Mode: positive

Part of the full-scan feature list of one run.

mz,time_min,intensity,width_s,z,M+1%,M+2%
158.960,0.55,6.7e1,8,1,20,-
158.963,0.59,7.0e1,6,-,-,-
639.880,0.70,2.3e2,4,-,-,-
382.930,0.70,1.8e2,4,-,-,-
151.035,0.70,1.3e2,5,-,-,-
268.948,0.70,1.3e2,3,-,-,-
383.927,0.70,1.2e2,4,-,-,-
527.877,0.70,6.9e1,3,-,-,-
296.946,0.70,6.1e1,3,-,-,-
223.988,0.71,4.3e2,4,-,-,-
182.961,0.71,3.9e2,4,-,-,-
200.973,0.71,2.9e2,4,-,-,-
640.880,0.71,2.7e2,4,-,-,-
112.007,0.71,2.6e2,5,-,-,-
213.916,0.71,2.6e2,4,-,-,-
254.943,0.71,2.3e2,4,-,-,-
641.871,0.71,2.0e2,3,-,-,-
638.882,0.71,2.0e2,4,-,-,-
671.827,0.71,2.0e2,4,1,66,46
642.872,0.71,1.6e2,3,-,-,-
225.987,0.71,1.5e2,4,-,-,-
224.991,0.71,1.5e2,3,-,-,-
128.020,0.71,1.4e2,5,-,-,-
670.835,0.71,1.3e2,3,-,-,-
231.926,0.71,1.1e2,4,-,-,-
201.974,0.71,1.0e2,3,-,-,-
410.923,0.71,7.9e1,3,-,-,-
701.786,0.71,7.2e1,4,-,-,-
555.850,0.71,6.9e1,3,-,-,-
411.923,0.71,5.8e1,3,-,-,-
111.010,0.72,2.7e2,4,-,-,-
669.828,0.72,1.7e2,3,-,-,-
202.971,0.72,1.1e2,4,-,-,-
112.969,0.72,9.2e1,4,-,-,-
255.943,0.72,7.5e1,5,-,-,-
269.952,0.72,6.8e1,4,-,-,-
300.902,0.72,5.5e1,2,-,-,-
612.890,0.72,5.5e1,3,-,-,-
140.962,0.73,2.6e2,5,-,-,-
114.989,0.73,1.6e2,4,-,-,-
384.925,0.73,1.1e2,3,-,-,-
214.918,0.73,9.5e1,3,-,-,-
299.902,0.73,8.8e1,4,-,-,-
141.962,0.73,6.3e1,4,-,-,-
510.786,0.77,1.2e2,3,-,-,-
426.821,0.77,7.7e1,3,-,-,-
274.875,0.78,4.5e2,4,-,-,-
526.754,0.78,4.3e2,3,-,-,-
442.795,0.78,3.6e2,4,-,-,-
190.913,0.78,1.5e2,3,-,-,-
948.550,0.78,1.1e2,3,-,-,-
528.752,0.79,2.1e2,3,-,-,-
634.645,0.79,1.6e2,2,-,-,-
700.632,0.79,1.6e2,2,-,-,-
444.792,0.79,1.3e2,3,-,-,-
954.510,0.79,1.1e2,2,-,-,-
1030.507,0.79,1.1e2,2,-,-,-
702.630,0.79,1.0e2,3,-,-,-
1036.483,0.79,1.0e2,2,-,-,-
1104.466,0.79,6.3e1,3,-,-,-
1374.335,0.79,6.0e1,3,-,-,-
1372.333,0.79,5.9e1,2,-,-,-
290.844,0.79,3.1e3,3,-,-,-
206.879,0.79,1.8e3,2,-,-,-
122.922,0.79,1.1e3,4,-,-,-
542.726,0.79,1.1e3,3,-,-,-
292.846,0.79,1.0e3,3,-,-,-
458.767,0.79,8.7e2,3,-,-,-
544.727,0.79,5.8e2,3,-,-,-
208.885,0.79,5.7e2,3,-,-,-
460.767,0.79,3.8e2,3,-,-,-
124.924,0.79,2.4e2,4,-,-,-
794.608,0.79,1.5e2,3,-,-,-
546.727,0.79,1.4e2,3,-,-,-
448.753,0.79,1.4e2,4,-,-,-
382.764,0.79,1.0e2,2,-,-,-
1048.484,0.79,9.8e1,2,-,-,-
1204.399,0.79,7.8e1,2,-,-,-
175.118,0.82,3.9e2,2,-,-,-
105.112,0.83,7.9e1,3,-,-,-
305.136,0.84,7.5e1,3,-,-,-
130.044,0.85,6.0e2,4,-,-,-
147.075,0.85,5.2e2,4,-,-,-
258.110,0.85,7.7e1,3,-,-,-
120.067,0.85,5.5e1,3,-,-,-
102.055,0.85,1.5e2,3,-,-,-
148.058,0.86,5.9e2,3,-,-,-
104.071,0.86,1.5e2,2,-,-,-
149.065,0.86,5.6e1,4,-,-,-
219.028,0.87,1.3e2,7,-,-,-
104.105,0.88,2.2e2,4,-,-,-
219.026,0.88,1.5e2,4,-,-,-
455.114,0.89,4.5e2,2,1,14,16
263.015,0.91,6.1e2,7,-,-,-
116.070,0.92,3.6e2,2,-,-,-
193.071,0.92,1.4e2,2,-,-,-
111.044,0.92,7.2e1,2,-,-,-
129.055,0.92,6.7e1,3,-,-,-
705.181,0.93,3.6e2,2,-,-,-
276.121,0.93,3.4e2,3,-,-,-
335.064,0.93,2.8e2,3,-,-,-
490.174,0.93,2.7e2,5,-,-,-
489.192,0.93,1.3e2,2,-,-,-
1027.339,0.93,6.4e1,2,-,-,-
543.127,0.94,1.2e3,3,1,20,14
343.125,0.94,4.0e2,2,1,15,-
127.038,0.94,3.5e2,3,-,-,-
505.173,0.94,2.4e2,2,-,-,-
145.050,0.94,2.1e2,3,-,-,-
163.060,0.94,1.5e2,3,-,-,-
523.183,0.94,1.5e2,2,-,-,-
361.136,0.94,1.4e2,3,-,-,-
867.254,0.94,1.3e2,3,-,-,-
326.118,0.94,1.2e2,3,-,-,-
123.055,0.94,1.1e2,2,-,-,-
527.157,0.94,1.0e2,3,-,-,-
109.030,0.94,6.9e1,3,-,-,-
279.047,0.94,6.3e1,7,-,-,-
348.069,0.95,6.5e2,3,-,-,-
883.244,0.95,7.4e1,3,-,-,-
484.113,0.95,7.3e1,4,-,-,-
696.217,0.95,6.0e1,3,2,66,-
381.063,0.96,3.2e3,8,-,-,-
382.079,0.96,8.4e2,7,-,-,-
365.103,0.96,5.4e2,7,1,15,-
1065.305,0.96,1.8e2,5,1,45,22
1407.424,0.96,1.3e2,3,-,-,-
707.208,0.96,1.2e2,5,-,-,-
476.161,0.96,1.2e2,6,-,-,-
738.145,0.96,1.2e2,7,-,-,-
712.194,0.96,1.0e2,3,-,-,-
541.133,0.96,9.0e1,5,2,40,-
219.098,0.96,7.1e1,3,-,-,-
783.205,0.96,6.9e1,6,-,-,-
576.095,0.96,6.4e1,7,-,-,-
448.161,0.96,6.0e1,4,-,-,-
558.081,0.96,5.8e1,6,-,-,-
383.078,0.96,6.4e2,7,1,14,5
723.191,0.96,4.3e2,5,1,28,16
503.206,0.96,1.6e2,3,-,-,-
739.151,0.96,1.1e2,7,1,36,-
161.092,0.96,8.6e1,5,-,-,-
134.046,0.96,6.3e1,6,-,-,-
460.200,0.98,2.2e2,3,1,25,-
118.087,0.98,1.8e2,4,-,-,-
797.125,0.98,7.0e1,3,-,-,-
837.130,0.98,5.8e1,9,-,-,-
859.113,0.99,7.9e1,5,-,-,-
247.048,0.99,6.0e1,4,-,-,-
396.034,1.00,7.4e1,11,-,-,-
277.031,1.01,1.0e2,12,-,-,-
517.000,1.01,9.7e1,6,-,-,-
275.993,1.05,5.5e1,11,-,-,-
277.971,1.13,6.3e1,4,-,-,-
242.989,1.18,8.8e1,6,-,-,-
263.015,1.20,9.1e1,4,-,-,-
118.087,1.30,1.8e2,2,-,-,-
348.068,1.31,8.2e2,2,-,-,-
349.076,1.31,1.5e2,3,-,-,-
219.098,1.31,1.2e2,2,-,-,-
277.032,1.32,9.8e1,4,-,-,-
150.057,1.43,1.3e2,4,-,-,-
133.033,1.43,9.3e1,5,-,-,-
169.014,1.51,2.0e2,7,1,11,-
242.993,1.51,1.6e2,5,-,-,-
227.017,1.51,6.9e1,5,-,-,-
125.025,1.51,5.6e1,5,-,-,-
449.972,1.51,9.2e1,4,-,-,-
113.023,1.51,6.9e1,5,-,-,-
169.011,1.52,1.5e2,7,1,15,-
242.990,1.52,1.2e2,7,-,-,-
393.982,1.54,1.7e2,4,-,-,-
129.018,1.55,1.5e2,5,-,-,-
139.002,1.55,1.4e2,5,1,10,-
437.970,1.55,1.2e2,4,-,-,-
438.982,1.55,1.2e2,4,-,-,-
111.008,1.55,5.9e1,5,-,-,-
337.089,1.61,9.0e1,6,-,-,-
141.961,1.77,6.2e1,15,-,-,-
165.052,1.79,4.4e2,4,-,-,-
123.042,1.79,4.3e2,4,1,11,-
166.058,1.79,5.6e1,4,-,-,-
643.163,1.80,2.3e2,3,-,-,-
130.050,1.80,9.7e1,4,-,-,-
322.083,1.81,3.1e2,4,2,29,-
514.128,1.81,6.2e1,4,-,-,-
332.135,1.83,1.6e2,3,-,-,-
113.035,1.84,7.0e1,4,-,-,-
182.079,1.88,4.5e2,4,1,16,-
136.076,1.88,1.6e2,4,-,-,-
123.046,1.88,8.0e1,5,1,6,-
147.046,1.88,7.2e1,2,-,-,-
165.053,1.89,3.3e2,4,-,-,-
307.080,1.89,2.9e2,4,2,20,-
101.024,1.89,1.8e2,3,-,-,-
613.153,1.89,1.8e2,3,1,23,-
408.000,1.89,1.2e2,3,-,-,-
289.974,1.89,8.0e1,3,-,-,-
308.084,1.89,7.3e1,3,-,-,-
484.109,1.89,5.6e1,5,-,-,-
170.045,1.94,7.9e1,4,-,-,-
132.101,1.96,2.9e2,4,-,-,-
348.070,1.96,2.2e2,3,-,-,-
136.061,1.99,3.3e2,3,-,-,-
132.098,2.05,4.5e2,3,-,-,-
152.056,2.05,1.6e2,4,1,13,-
284.102,2.05,9.9e1,3,-,-,-
346.114,2.13,1.1e2,3,-,-,-
229.156,2.17,8.6e1,4,-,-,-
141.960,2.17,5.7e1,6,-,-,-
261.141,2.20,5.9e1,3,-,-,-
158.962,2.40,9.0e1,25,-,-,-
120.077,2.56,4.6e2,3,-,-,-
167.090,2.56,1.1e2,4,-,-,-
121.084,2.56,7.0e1,3,-,-,-
369.997,2.67,6.0e1,4,-,-,-
220.116,2.71,3.6e2,3,1,12,-
113.965,2.80,6.0e1,95,-,-,-
219.048,2.86,1.1e2,3,-,-,-
203.140,2.86,8.3e1,2,-,-,-
474.170,2.93,3.1e2,3,1,26,-
319.140,2.93,6.7e1,3,-,-,-
130.967,2.99,5.8e1,94,-,-,-
229.156,3.13,5.5e1,4,-,-,-
448.191,3.15,3.8e2,3,-,-,-
188.069,3.21,3.8e2,3,1,18,-
561.238,3.27,8.5e1,3,1,37,-
231.170,3.35,1.1e2,5,-,-,-
611.155,3.53,5.6e1,4,-,-,-
438.187,3.58,1.8e2,3,-,-,-
581.136,3.62,4.9e3,4,-,-,-
582.148,3.62,1.6e3,3,1,26,-
1161.284,3.62,1.7e2,2,-,-,-
580.137,3.62,1.3e2,3,-,-,-
563.132,3.62,1.2e2,3,1,36,-
613.133,3.62,9.5e1,4,1,38,-
1214.187,3.62,7.3e1,3,-,-,-
607.603,3.62,6.0e1,2,2,119,-
579.118,3.63,6.8e1,4,-,-,-
177.053,3.66,7.8e1,5,-,-,-
113.965,3.77,6.3e1,14,-,-,-
408.177,3.78,1.4e2,3,-,-,-
595.161,3.80,1.6e2,4,1,23,22
580.136,3.82,1.3e2,7,-,-,-
613.136,3.82,9.3e1,3,-,-,-
584.162,3.82,9.3e1,3,-,-,-
583.149,3.83,2.8e2,4,-,-,-
113.964,3.85,5.5e1,22,-,-,-
408.180,3.86,1.6e2,3,-,-,-
581.138,3.87,4.5e3,3,-,-,-
582.149,3.87,1.4e3,3,1,25,-
563.137,3.87,1.3e2,4,-,-,-
613.142,3.87,1.1e2,4,1,31,-
1161.282,3.87,8.5e1,2,-,-,-
608.111,3.87,6.5e1,4,-,-,-
565.144,3.89,4.1e3,4,1,37,-
1145.285,3.89,9.6e1,3,-,-,-
547.145,3.91,1.5e2,4,1,35,-
233.086,3.91,8.3e1,4,-,-,-
209.156,3.92,6.3e1,4,-,-,-
612.159,3.94,2.7e3,3,1,25,6
449.104,3.94,2.8e2,3,-,-,-
610.147,3.94,2.1e2,4,-,-,-
664.061,3.94,1.8e2,5,-,-,-
643.146,3.94,1.6e2,4,-,-,-
665.068,3.94,1.5e2,5,1,38,-
1221.314,3.94,1.4e2,3,-,-,-
664.069,3.95,1.6e2,4,-,-,-
665.076,3.95,1.2e2,5,-,-,-
633.141,3.95,5.9e1,4,-,-,-
175.150,3.98,5.6e1,2,-,-,-
422.159,4.00,6.7e1,3,-,-,-
595.163,4.01,2.4e2,3,1,32,-
565.145,4.08,3.6e3,3,1,31,8
727.204,4.09,9.1e1,3,-,-,-
787.222,4.09,6.9e1,2,-,-,-
339.070,4.11,3.6e2,3,1,20,-
450.109,4.13,4.9e2,3,1,26,-
449.098,4.14,1.9e3,2,-,-,-
448.098,4.14,9.6e1,3,-,-,-
547.141,4.17,2.3e2,3,-,-,-
618.064,4.17,8.4e1,5,-,-,-
619.062,4.17,6.9e1,4,1,29,-
566.152,4.18,1.9e3,4,1,25,-
1182.210,4.18,7.9e1,3,1,74,-
1129.299,4.18,7.3e1,2,1,60,-
236.181,4.26,3.3e2,4,-,-,-
235.168,4.27,1.2e3,2,-,-,-
130.968,4.27,6.0e1,9,-,-,-
596.163,4.30,3.1e3,4,1,24,-
648.073,4.30,2.1e2,3,-,-,-
1242.228,4.30,1.4e2,3,-,-,-
617.145,4.30,7.3e1,4,1,40,-
433.110,4.30,4.1e2,3,1,24,-
649.080,4.30,1.6e2,3,-,-,-
1244.225,4.30,6.5e1,3,1,62,-
113.966,4.37,5.9e1,15,-,-,-
757.189,4.40,3.5e3,3,1,37,10
197.079,4.40,6.3e1,3,-,-,-
565.150,4.41,1.9e2,2,-,-,-
179.071,4.41,9.3e1,4,-,-,-
811.113,4.41,5.7e1,4,-,-,-
626.174,4.43,3.0e3,3,1,23,6
787.201,4.43,2.9e3,3,1,37,11
482.232,4.43,2.0e2,4,-,-,-
463.121,4.43,1.8e2,4,-,-,-
1302.258,4.43,7.3e1,4,1,121,67
678.080,4.44,1.5e2,4,-,-,-
647.151,4.45,6.2e1,3,-,-,-
480.220,4.47,3.1e2,4,1,23,-
130.967,4.47,5.5e1,33,-,-,-
128.951,4.50,5.6e1,7,-,-,-
482.237,4.52,1.7e2,4,-,-,-
801.215,4.52,5.6e1,3,-,-,-
596.167,4.55,5.7e1,5,-,-,-
433.111,4.57,3.5e2,2,-,-,-
311.126,4.66,1.1e2,4,-,-,-
503.186,4.67,3.4e2,3,1,35,-
358.142,4.67,9.6e1,2,-,-,-
341.141,4.67,9.3e1,2,-,-,-
323.128,4.67,9.0e1,3,-,-,-
520.196,4.67,8.2e1,4,-,-,-
538.226,4.67,8.2e1,3,1,26,-
593.149,4.68,9.5e1,5,-,-,-
787.211,4.68,6.3e1,5,-,-,-
331.154,4.70,8.6e1,3,-,-,-
147.044,4.71,2.0e2,3,-,-,-
463.122,4.73,4.1e2,3,1,27,-
449.108,4.74,3.4e2,4,1,23,-
479.118,4.78,9.8e1,2,-,-,-
113.965,4.79,6.4e1,25,-,-,-
801.214,4.85,6.0e3,3,1,37,10
855.136,4.85,7.5e1,3,-,-,-
741.195,4.87,2.9e3,4,1,37,11
147.044,4.87,9.9e1,4,-,-,-
493.130,4.88,6.6e2,3,1,27,-
331.078,4.88,6.4e2,3,-,-,-
332.086,4.88,1.5e2,4,-,-,-
772.208,4.89,2.6e3,4,1,26,7
824.123,4.89,9.5e1,4,-,-,-
825.125,4.90,9.0e1,4,1,40,27
655.183,4.92,3.3e2,3,1,38,13
385.130,4.92,6.5e1,3,-,-,-
509.126,4.92,5.9e1,2,-,-,-
347.072,4.93,1.2e2,3,-,-,-
515.155,4.96,1.5e2,4,1,34,-
671.175,5.01,6.7e1,4,-,-,-
595.163,5.01,5.8e1,8,-,-,-
577.153,5.02,6.6e1,5,-,-,-
639.185,5.04,9.8e2,5,1,32,-
639.188,5.05,9.6e2,4,1,32,-
609.174,5.07,7.6e1,2,-,-,-
113.965,5.07,6.4e1,15,-,-,-
577.149,5.11,4.6e2,4,1,28,9
347.075,5.11,7.5e1,3,-,-,-
128.953,5.12,5.7e1,30,-,-,-
625.173,5.12,2.8e2,3,1,30,-
741.196,5.13,3.3e2,3,1,44,-
771.208,5.18,3.2e2,4,1,37,-
130.967,5.21,6.6e1,22,-,-,-
859.187,5.27,2.7e2,4,-,-,-
588.079,5.30,8.2e1,5,-,-,-
493.114,5.31,4.2e3,2,-,-,-
494.127,5.31,1.5e3,3,-,-,-
985.252,5.31,1.1e3,3,1,47,16
495.140,5.31,3.8e2,4,-,-,-
1038.163,5.31,1.4e2,4,1,80,-
592.044,5.31,6.7e1,4,-,-,-
492.123,5.32,1.1e2,3,-,-,-
463.121,5.34,3.2e2,3,1,20,-
214.180,5.34,1.8e2,3,-,-,-
113.964,5.50,6.6e1,18,-,-,-
493.130,5.53,5.0e2,4,1,27,-
745.198,5.53,8.7e1,4,-,-,-
689.202,5.54,5.3e2,3,1,37,-
719.211,5.54,4.9e2,3,1,34,-
158.962,5.54,1.2e2,114,-,-,-
331.082,5.54,5.6e1,4,1,27,-
515.148,5.55,1.5e2,4,-,-,-
130.966,5.61,6.0e1,25,-,-,-
719.213,5.65,8.1e1,4,1,30,-
659.201,5.66,7.0e1,5,1,56,-
801.216,5.67,2.5e2,3,1,36,-
802.215,5.67,8.9e1,5,-,-,-
689.202,5.72,5.5e2,3,1,35,10
771.211,5.75,6.2e1,5,-,-,-
128.951,5.75,6.1e1,40,-,-,-
158.962,5.76,1.2e2,15,1,11,-
130.969,5.76,7.4e1,13,-,-,-
411.038,5.80,3.2e2,4,1,23,-
579.134,5.83,8.1e1,4,1,51,-
557.161,5.84,1.4e2,4,1,28,-
1461.473,5.94,1.5e2,4,-,-,-
699.186,6.05,7.8e1,3,-,-,-
689.199,6.15,8.1e1,6,1,36,-
128.954,6.27,5.7e1,9,-,-,-
430.128,6.32,6.5e1,4,-,-,-
761.221,6.41,6.1e2,4,1,32,12
796.264,6.41,1.2e2,4,1,34,12
873.174,6.41,6.7e1,4,-,-,-
